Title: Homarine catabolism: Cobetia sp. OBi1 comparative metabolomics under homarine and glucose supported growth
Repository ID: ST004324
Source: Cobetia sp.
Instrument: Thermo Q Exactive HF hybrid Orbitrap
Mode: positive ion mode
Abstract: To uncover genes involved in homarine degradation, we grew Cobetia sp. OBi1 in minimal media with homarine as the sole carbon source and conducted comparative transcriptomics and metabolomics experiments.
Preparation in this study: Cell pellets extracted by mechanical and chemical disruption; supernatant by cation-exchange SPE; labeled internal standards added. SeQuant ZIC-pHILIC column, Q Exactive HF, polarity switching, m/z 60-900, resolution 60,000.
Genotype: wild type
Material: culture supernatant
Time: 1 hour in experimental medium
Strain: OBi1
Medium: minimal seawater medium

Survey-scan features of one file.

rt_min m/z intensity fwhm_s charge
14.04 367.972 4.8e4 14 -
14.04 827.947 2.0e4 9 -
14.06 252.978 9.4e4 18 -
14.06 333.969 4.0e4 24 -
14.06 93.045 2.5e4 12 -
14.06 372.927 2.1e4 15 -
14.06 450.889 1.8e4 15 -
14.07 292.943 5.4e4 23 -
14.07 396.915 3.6e4 23 -
14.07 89.035 2.6e4 7 -
14.07 407.937 2.4e4 16 -
14.07 486.859 2.3e4 20 -
14.07 487.921 2.1e4 16 -
14.07 217.077 2.1e4 17 -
14.09 73.077 1.5e5 11 -
14.09 98.072 1.3e5 295 -
14.09 141.074 1.3e5 5 -
14.09 102.067 4.4e4 28 -
14.09 100.051 3.0e4 9 -
14.09 412.892 2.4e4 25 -
14.09 100.040 1.8e4 39 -
14.12 71.061 1.3e5 30 -
14.14 262.888 1.1e5 11 -
14.14 218.975 5.7e4 31 -
14.14 202.998 5.3e4 45 -
14.14 338.925 4.7e4 10 -
14.14 310.960 3.9e4 10 -
14.14 297.898 2.8e4 9 -
14.14 285.964 2.7e4 8 -
14.14 401.870 2.5e4 10 -
14.14 306.004 2.5e4 21 -
14.15 260.002 1.4e5 44 -
14.15 382.838 4.0e4 9 -
14.15 322.947 4.0e4 11 -
14.15 166.015 2.3e4 19 -
14.15 417.847 2.0e4 10 -
14.17 240.957 7.2e4 13 -
14.17 278.862 4.2e4 11 -
14.17 381.038 3.4e4 12 -
14.17 284.870 2.0e4 8 -
14.17 284.197 1.7e4 25 -
14.18 183.965 8.9e4 45 -
14.18 224.979 7.5e4 18 -
14.18 341.104 4.3e4 91 -
14.18 234.078 4.2e4 162 -
14.18 246.021 2.5e4 34 -
14.20 128.954 1.6e5 4 -
14.20 75.101 1.2e5 13 -
14.20 284.164 4.6e4 39 -
14.20 239.923 4.2e4 18 -
14.20 180.895 2.3e4 18 -
14.20 319.880 1.8e4 10 -
14.20 131.082 1.8e4 64 -
14.22 164.921 1.2e5 21 -
14.22 272.970 9.1e4 378 -
14.22 223.945 4.5e4 16 -
14.22 281.984 1.9e4 12 -
14.22 222.911 1.7e4 17 -
14.30 204.913 2.1e4 17 -
14.38 62.983 1.1e5 17 -
14.39 112.062 1.2e5 22 -
14.39 120.056 3.0e4 14 -
14.39 216.096 2.3e4 49 -
14.39 106.066 1.7e4 17 -
14.41 101.072 9.7e4 15 -
14.42 137.057 1.7e4 7 -
14.44 302.115 2.2e4 27 -
14.46 70.066 1.2e5 79 -
14.46 335.978 2.0e4 159 -
14.47 113.108 1.5e5 27 -
14.47 73.077 1.2e5 41 -
14.47 313.997 4.2e4 134 -
14.50 277.062 2.5e4 87 -
14.54 75.101 1.2e5 15 -
14.60 122.082 1.2e5 365 -
14.66 86.061 9.7e4 28 -
14.68 84.064 1.5e5 15 -
14.70 179.990 1.8e4 27 -
14.71 474.894 2.2e4 47 -
14.73 75.101 1.2e5 17 -
14.86 125.038 1.2e5 107 -
14.86 145.986 1.8e4 27 -
14.90 113.108 1.6e5 23 -
14.92 401.888 2.0e4 29 -
14.93 101.072 1.0e5 24 -
15.00 115.123 1.1e5 158 -
15.00 94.546 1.8e4 21 -
15.02 101.072 1.1e5 4 -
15.02 141.114 1.7e4 21 -
15.03 105.043 6.7e4 132 -
15.03 300.977 2.3e4 37 -
15.06 111.092 1.3e5 63 -
15.06 322.911 2.9e4 102 -
15.08 101.072 1.0e5 17 -
15.09 118.087 1.3e5 11 -
15.11 73.077 1.2e5 16 -
15.16 139.087 1.8e4 88 -
15.18 102.056 4.5e4 257 -
15.19 86.061 1.0e5 16 -
15.19 294.952 2.6e4 125 -
